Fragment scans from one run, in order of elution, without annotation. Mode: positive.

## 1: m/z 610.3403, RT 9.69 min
163.051	5
197.059	7
205.033	6
209.095	5
225.108	5
232.031	5
235.081	8
237.092	7
265.015	5
277.103	5
283.111	7
295.102	5
309.122	5
311.168	5
361.152	5
369.180	5
421.225	5
427.217	5
435.278	5
471.343	5
474.836	6
505.213	6
607.315	16
607.370	8
607.429	10
608.331	14
608.485	7
610.345	100

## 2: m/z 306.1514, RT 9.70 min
80.909	79
82.979	42
103.008	22
121.005	42
123.017	44
138.885	28
140.056	41
160.053	55
170.030	74
188.889	32
191.012	50
203.080	68
213.004	60
221.066	33
221.098	45
231.050	54
235.099	45
245.061	26
247.083	63
249.180	73
261.129	100
286.074	65
304.120	37
304.175	33

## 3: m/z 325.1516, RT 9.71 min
123.016	11
137.031	15
139.086	11
151.121	9
152.923	9
159.059	11
175.019	10
177.066	14
178.106	10
179.048	17
180.033	9
181.064	17
191.048	9
193.062	20
194.021	11
196.048	9
197.055	10
219.203	10
231.083	10
237.092	9
266.129	9
278.157	9
286.009	9
289.198	10
307.074	9
323.138	95
323.179	24
325.153	100

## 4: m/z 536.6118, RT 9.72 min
113.034	2
123.017	4
153.033	2
167.001	2
173.008	3
177.070	6
191.051	2
193.069	2
237.097	2
279.155	2
282.263	4
284.320	5
297.157	2
312.278	2
312.316	10
321.128	4
329.168	3
371.152	2
481.240	3
495.562	3
496.987	3
524.366	3
533.264	3
533.383	4
534.271	3
534.420	3
534.594	6
536.605	100

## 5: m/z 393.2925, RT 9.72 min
83.018	19
90.945	20
97.036	20
102.984	17
107.987	17
124.062	20
153.027	20
165.028	25
181.098	20
191.050	22
207.080	17
232.090	27
253.127	19
275.068	21
281.091	17
293.160	25
317.181	20
333.229	19
334.195	21
335.184	23
348.214	19
349.958	23
368.256	22
375.149	21
391.196	100
391.237	68
391.280	25
393.294	93

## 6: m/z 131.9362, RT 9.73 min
86.065	3
103.928	13
115.936	3
121.940	100
131.937	34

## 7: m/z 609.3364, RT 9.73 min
123.014	4
124.056	4
137.030	3
138.039	4
165.030	4
196.050	2
223.084	4
259.144	3
263.152	3
276.106	3
284.220	3
295.106	3
302.994	3
311.132	3
313.149	3
329.145	3
360.070	3
403.209	3
405.198	3
411.237	3
490.259	3
533.283	3
554.273	3
606.283	2
606.435	3
607.333	11
607.405	6
609.338	100

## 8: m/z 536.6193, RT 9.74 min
123.017	100
137.034	39
181.099	44
195.081	37
221.100	25
251.081	28
251.114	33
253.093	22
265.169	22
282.297	26
284.272	42
284.321	89
285.285	24
293.124	31
299.344	22
307.143	33
335.164	23
337.120	35
349.195	28
369.043	31
377.192	22
449.293	27
451.194	25
533.376	52
534.303	28
534.404	28
534.588	68
534.842	26

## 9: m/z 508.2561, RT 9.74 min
123.017	100
150.044	52
193.066	59
196.047	47
197.063	49
199.066	41
221.100	64
251.076	39
251.115	55
256.288	41
271.155	53
277.162	69
283.248	39
285.113	45
297.122	45
319.181	38
379.160	39
393.178	41
419.208	51
465.174	41
472.180	41
492.972	38
505.155	44
505.219	58
505.312	59
506.237	41
506.299	54
506.341	83

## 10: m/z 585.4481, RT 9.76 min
81.037	8
121.078	10
123.018	13
179.047	9
181.066	21
184.958	10
205.068	11
267.111	14
269.116	20
276.070	8
295.135	9
307.137	11
309.190	9
311.096	8
311.150	10
344.070	9
347.131	9
367.225	8
427.164	8
501.242	8
548.700	9
548.974	10
582.275	8
582.330	9
582.388	9
583.295	40
583.331	25
585.446	100

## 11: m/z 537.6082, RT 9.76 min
123.015	68
157.061	21
158.089	24
195.082	39
196.121	22
203.008	20
205.121	22
231.082	22
239.076	24
240.250	20
267.104	21
277.121	20
284.282	100
284.314	44
295.140	54
312.313	49
317.236	21
351.196	26
360.166	21
368.991	23
409.213	26
491.254	21
494.555	40
497.267	21
534.482	27
534.536	22
535.232	50
535.395	20

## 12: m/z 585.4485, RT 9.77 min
80.915	5
113.040	4
121.036	4
123.015	6
137.039	4
171.079	4
183.042	4
191.011	4
195.100	4
237.839	4
241.087	8
267.108	5
279.141	8
319.219	4
327.118	4
337.020	4
352.895	6
368.209	5
399.217	4
417.294	4
511.222	6
582.370	4
582.629	5
583.234	5
583.300	12
583.427	6
583.479	5
585.448	100

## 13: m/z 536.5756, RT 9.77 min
125.068	2
152.052	2
172.957	2
179.049	5
261.175	2
277.125	3
281.088	3
282.273	2
284.281	8
284.318	7
291.146	2
293.127	3
295.144	4
304.072	2
312.318	4
317.195	2
317.795	2
389.209	3
391.267	2
408.239	3
447.216	2
493.047	3
494.559	3
533.580	3
534.370	3
534.452	3
534.581	3
536.574	100

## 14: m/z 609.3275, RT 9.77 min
101.039	31
109.037	29
123.013	43
134.006	28
139.037	30
163.074	31
170.091	29
181.068	42
211.070	32
220.084	30
231.091	37
242.151	30
263.106	29
263.152	46
281.130	30
283.259	29
302.102	34
307.141	31
322.121	29
325.149	29
359.261	29
360.155	31
390.226	38
397.188	39
606.409	42
607.323	100
607.380	56
607.424	38

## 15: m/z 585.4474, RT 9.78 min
154.001	3
161.032	3
175.084	3
195.079	5
197.053	5
222.098	3
237.099	6
269.121	4
283.110	3
289.133	3
301.112	3
307.142	4
309.936	3
313.160	3
321.232	3
327.132	3
352.193	3
365.184	3
414.991	4
447.254	3
472.220	3
497.073	3
582.315	3
582.406	3
583.240	4
583.298	11
583.356	3
585.447	100

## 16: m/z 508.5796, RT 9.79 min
123.013	5
124.063	6
137.105	4
149.072	4
151.126	4
169.028	4
169.072	3
177.051	3
182.069	4
197.075	4
207.007	3
228.209	4
237.091	6
256.286	8
257.292	5
281.082	4
291.113	3
295.142	3
305.204	4
311.119	3
401.807	4
408.232	3
420.356	3
441.199	4
445.339	4
505.406	6
506.325	3
508.580	100

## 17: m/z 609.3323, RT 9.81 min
101.041	2
108.997	2
127.074	2
166.070	4
177.063	2
181.067	5
209.055	3
211.073	5
219.089	2
243.103	2
265.089	4
293.125	3
309.114	3
324.101	3
331.141	2
335.137	4
337.156	2
364.244	3
375.118	3
385.334	2
391.170	3
427.195	2
446.113	3
546.325	3
606.393	5
607.250	3
607.323	14
609.336	100

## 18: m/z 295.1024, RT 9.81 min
91.948	13
97.035	12
123.017	33
125.998	9
132.039	12
137.036	9
156.073	13
158.943	9
177.066	9
179.045	16
179.084	10
193.065	14
195.084	34
197.049	11
198.109	14
207.116	10
215.021	10
221.095	26
235.075	10
236.124	14
237.096	63
237.127	21
248.151	12
267.098	9
293.124	33
293.159	22
293.194	17
295.105	100

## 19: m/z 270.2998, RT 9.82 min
83.053	4
97.034	5
121.071	4
124.915	3
139.011	4
153.042	6
154.033	4
155.086	4
163.052	5
170.097	5
171.083	5
175.054	4
180.090	4
184.960	5
186.207	7
187.128	3
188.031	3
197.026	5
203.011	6
211.074	6
228.933	4
230.113	5
231.106	4
254.235	4
270.303	100

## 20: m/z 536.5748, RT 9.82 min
80.918	2
124.030	2
130.055	2
133.067	2
139.054	2
179.047	3
191.048	3
197.059	3
207.081	3
223.080	2
237.093	2
284.317	4
308.149	2
312.127	2
312.313	8
339.129	2
365.165	2
390.198	2
394.231	2
399.018	2
433.288	2
476.222	2
477.240	4
499.377	2
533.388	2
534.384	2
534.598	5
536.580	100

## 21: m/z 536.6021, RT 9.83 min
123.013	3
156.092	2
159.951	2
197.060	3
207.082	2
223.081	3
251.114	2
255.099	2
263.144	2
267.109	2
284.281	7
284.318	4
285.281	2
289.087	2
307.134	2
312.312	3
411.216	2
494.484	2
494.566	2
495.564	3
496.964	2
519.349	2
533.412	2
534.112	2
534.268	2
534.587	3
535.072	2
536.606	100

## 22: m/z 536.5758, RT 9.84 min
123.016	3
123.053	1
153.033	2
162.081	1
173.056	1
181.066	1
183.038	2
195.085	1
209.062	1
220.128	1
237.087	2
253.125	1
264.157	1
277.124	1
284.285	4
284.317	4
309.163	1
312.313	6
355.669	1
365.179	1
473.354	2
494.567	2
533.300	2
534.275	2
534.356	2
534.572	3
534.595	3
536.577	100

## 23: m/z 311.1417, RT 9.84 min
79.990	8
97.036	11
99.053	9
123.017	17
123.055	8
124.992	19
140.881	8
155.086	13
165.066	6
180.151	6
181.062	26
193.064	7
195.153	8
197.057	7
209.059	18
217.103	8
222.100	15
237.095	20
237.125	9
237.172	9
251.077	10
252.080	7
268.283	14
283.117	7
309.121	41
309.156	37
309.192	18
311.138	100

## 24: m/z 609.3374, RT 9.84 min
101.028	2
137.035	2
149.030	3
162.943	3
165.132	3
169.024	2
207.160	2
219.114	3
220.088	3
221.102	4
253.129	3
287.009	3
295.138	3
309.159	3
309.184	3
311.139	4
349.150	3
351.209	2
355.061	5
356.061	4
363.166	2
366.189	3
394.078	2
569.230	3
591.632	3
607.307	5
607.413	5
609.340	100

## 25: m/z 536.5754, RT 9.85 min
123.014	2
125.035	2
134.081	2
183.044	3
191.045	2
197.057	3
201.104	2
223.076	4
234.098	2
251.104	3
253.089	2
253.130	2
263.074	2
284.280	5
284.316	3
295.176	2
307.103	2
312.307	5
341.159	2
347.182	2
427.342	2
484.117	2
493.211	2
533.376	3
533.576	2
534.399	2
534.599	4
536.580	100

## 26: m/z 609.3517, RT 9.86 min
123.016	39
177.038	28
181.065	50
195.081	31
197.068	26
211.077	31
221.113	25
252.116	25
253.091	44
261.133	29
266.983	27
285.001	32
327.188	30
331.176	25
337.116	26
345.141	25
351.192	25
353.232	26
355.063	58
356.062	38
373.072	28
435.340	30
456.204	26
585.971	25
606.432	29
606.597	49
607.326	100
607.423	49

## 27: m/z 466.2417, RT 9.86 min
123.015	93
124.024	27
124.997	30
125.061	28
138.002	28
147.093	28
179.040	28
195.077	42
198.104	28
223.044	29
223.075	35
235.112	100
237.094	76
279.075	28
279.145	32
292.194	28
295.153	40
309.120	28
337.189	45
347.178	33
393.225	30
397.016	27
397.146	28
448.344	27
463.240	66
463.307	84
464.302	37
464.336	60

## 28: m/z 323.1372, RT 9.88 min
80.918	6
83.052	5
97.062	6
111.093	7
120.966	5
123.015	9
135.017	6
137.034	8
162.081	8
175.089	5
179.048	5
181.103	5
183.048	9
191.045	5
193.032	5
193.100	5
209.061	9
221.145	7
222.104	5
235.113	17
237.093	5
263.151	18
265.128	8
280.074	5
321.124	16
321.156	31
321.201	21
323.137	100

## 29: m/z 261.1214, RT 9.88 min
104.963	50
116.046	66
124.066	68
140.008	100
161.038	42
178.830	48
179.020	64
200.086	84
209.105	52
224.960	60
239.048	64
242.094	90

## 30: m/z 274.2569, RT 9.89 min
75.012	69
104.963	92
111.051	69
123.049	73
141.093	100
143.020	85
205.022	54
205.040	98
205.106	44
214.962	67
217.066	62
231.129	44
233.273	37
239.149	96
255.133	38

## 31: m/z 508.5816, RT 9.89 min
82.915	4
113.937	3
124.024	5
135.056	3
178.069	3
193.061	4
232.094	3
251.074	3
263.113	4
265.045	3
267.101	5
284.310	3
291.190	3
304.196	3
309.189	3
325.165	4
337.145	3
363.213	3
375.165	3
389.175	3
449.216	8
468.978	3
469.460	4
489.289	4
504.130	3
505.308	5
506.341	3
508.579	100

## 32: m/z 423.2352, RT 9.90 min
122.009	13
123.013	27
178.073	12
179.048	14
181.060	22
193.068	22
197.074	14
210.102	13
214.004	15
221.102	17
236.126	13
237.107	16
239.105	13
279.074	19
295.149	13
309.040	15
335.210	14
351.163	15
362.227	15
363.204	18
365.227	13
367.161	18
375.183	14
421.148	19
421.183	58
421.222	100
421.282	27
421.309	21

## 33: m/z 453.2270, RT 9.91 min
101.043	28
123.016	67
172.960	32
179.084	27
209.060	63
211.074	35
225.056	30
235.121	28
236.117	39
237.092	34
248.904	30
251.107	66
253.076	31
265.096	52
279.103	29
279.149	31
291.147	29
301.160	30
305.119	39
309.154	32
319.179	35
325.150	53
367.169	40
391.234	36
417.354	27
450.266	40
451.187	100
451.217	94

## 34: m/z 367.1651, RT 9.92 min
79.992	5
123.014	6
124.020	5
137.035	16
138.041	6
153.028	7
177.071	8
181.059	14
193.061	6
195.047	9
197.068	9
219.088	5
223.075	7
237.093	19
238.091	6
251.112	11
282.150	5
283.136	5
289.122	5
293.127	15
309.156	7
311.139	8
318.974	5
365.020	5
365.144	31
365.187	50
365.223	17
367.164	100

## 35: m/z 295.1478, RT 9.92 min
90.944	23
95.018	25
101.030	22
105.044	26
107.018	24
107.037	25
122.077	29
123.012	26
133.054	21
138.045	21
158.943	43
180.057	21
180.084	49
181.054	21
181.207	24
193.059	23
195.085	67
196.055	27
207.082	31
208.877	22
211.028	24
223.079	27
233.961	21
235.118	24
237.094	100
277.259	24
293.124	30
293.159	54

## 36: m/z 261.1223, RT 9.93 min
123.016	34
124.062	24
138.076	22
146.978	24
147.986	30
155.042	44
163.076	24
164.081	29
171.062	27
175.110	32
189.072	69
199.022	29
205.070	52
215.132	30
219.123	28
220.152	100
245.130	55

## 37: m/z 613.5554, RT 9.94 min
80.917	9
123.013	15
158.938	9
165.070	10
179.048	8
195.079	28
207.037	9
223.070	9
237.092	14
284.184	10
295.099	9
309.156	8
313.159	8
325.155	11
329.145	13
335.204	12
351.093	8
365.140	8
369.200	10
419.164	9
421.173	10
574.987	9
610.343	52
610.414	10
611.254	20
611.334	39
611.422	10
613.548	100

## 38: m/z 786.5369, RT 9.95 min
122.072	76
124.060	100
183.047	12
206.920	12
237.095	12
253.098	16
292.150	13
325.154	16
333.069	11
339.088	13
369.256	11
387.126	11
427.182	11
439.194	48
440.203	16
495.260	35
551.342	13
552.344	14
553.332	19
599.013	13
617.140	11
663.445	64
664.457	35
725.642	12
783.633	34
783.677	31
784.424	16
784.583	12

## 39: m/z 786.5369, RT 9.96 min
122.071	100
124.061	68
125.068	5
195.050	6
207.101	5
226.933	5
273.058	5
383.126	12
404.002	6
419.170	5
439.192	19
440.193	12
495.259	35
496.277	6
513.258	8
551.317	7
552.322	6
607.384	27
663.404	8
663.455	57
664.468	17
665.460	6
782.737	7
783.441	8
783.506	5
783.681	15
783.783	9
786.544	15

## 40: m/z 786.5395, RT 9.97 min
122.071	100
123.072	13
124.061	96
153.026	6
181.061	5
197.062	5
251.034	4
255.104	3
327.065	5
367.173	5
383.133	8
439.212	5
453.217	4
457.206	4
461.214	4
495.259	13
529.368	4
551.328	14
607.396	13
608.402	4
613.551	4
663.454	66
664.465	19
665.440	4
747.007	4
783.695	4
783.754	6
784.651	5

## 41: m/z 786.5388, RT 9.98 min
122.071	73
123.073	6
124.062	100
125.064	16
310.183	2
327.066	6
381.175	3
384.136	3
439.191	10
440.205	3
495.267	17
496.267	4
512.978	2
551.326	11
552.339	6
607.398	10
608.397	7
663.455	37
664.461	13
665.463	7
666.581	3
782.560	4
782.750	4
783.382	4
783.457	3
783.658	2
783.731	4
786.549	5

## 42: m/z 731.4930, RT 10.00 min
90.946	3
123.016	6
123.093	3
124.064	3
153.030	3
183.041	3
223.041	3
223.079	4
267.070	3
267.104	3
280.986	3
319.180	3
439.197	3
439.285	3
469.230	3
607.401	4
621.425	3
658.880	3
663.444	5
664.452	4
666.592	3
685.442	5
686.443	46
687.444	100
688.451	12
729.398	3
729.594	10
731.492	19

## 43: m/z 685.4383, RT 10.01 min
685.438	100

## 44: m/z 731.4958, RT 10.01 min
136.089	2
328.073	2
329.144	3
439.189	3
496.268	2
663.458	5
665.581	2
686.443	54
687.445	100
688.448	23
729.371	2
731.491	11

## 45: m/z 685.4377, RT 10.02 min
685.438	100

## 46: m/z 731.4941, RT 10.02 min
189.139	2
223.167	4
255.099	2
261.169	2
291.119	2
295.177	3
303.221	2
327.067	3
351.136	2
383.132	3
389.192	3
495.257	3
548.278	2
551.314	4
553.339	3
663.452	4
665.574	2
673.547	2
685.436	4
686.444	66
687.446	100
687.883	3
688.447	20
689.453	5
728.463	2
729.381	3
729.602	4
729.651	3

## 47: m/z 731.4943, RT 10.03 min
90.945	4
325.149	3
334.127	2
361.225	3
660.127	2
663.456	4
665.557	3
685.452	5
686.447	42
687.444	100
688.449	27
689.451	4
711.484	2
727.674	2
728.488	2
729.388	4
729.602	6
731.496	11

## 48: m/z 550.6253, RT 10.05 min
179.047	1
296.319	1
298.334	11
299.338	3
550.627	100

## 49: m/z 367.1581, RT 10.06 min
97.038	9
117.933	7
123.015	31
137.037	16
164.060	20
167.052	7
177.069	17
178.082	8
179.046	15
181.067	9
197.062	14
209.068	16
211.063	9
223.081	16
235.078	11
237.093	35
239.104	7
253.087	13
263.107	12
292.114	7
307.109	7
308.141	7
309.167	9
319.128	16
339.123	8
365.133	24
365.182	58
367.161	100

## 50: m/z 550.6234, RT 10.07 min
296.320	2
298.335	11
299.339	2
550.627	100

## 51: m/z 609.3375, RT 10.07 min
102.984	5
115.050	2
122.039	3
123.063	3
124.062	3
146.068	3
175.016	3
191.052	3
198.069	4
223.084	4
235.106	2
249.098	3
251.135	3
277.138	3
281.125	4
295.134	4
305.085	2
311.135	3
369.193	3
382.186	2
453.967	3
548.477	4
606.328	3
606.406	5
607.317	10
607.363	5
607.417	4
609.340	100

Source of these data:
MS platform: maXis
Study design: Evaluation of a fecal sampling kit by LC-MS, comparing swab storage solutions of 95% versus 100% ethanol. Kit components (swabs, solutions) and solvents were run as blanks alongside human fecal swab samples.
Run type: blank
Dataset: 20200205 FecalKit LCMS Evaluation
Accession: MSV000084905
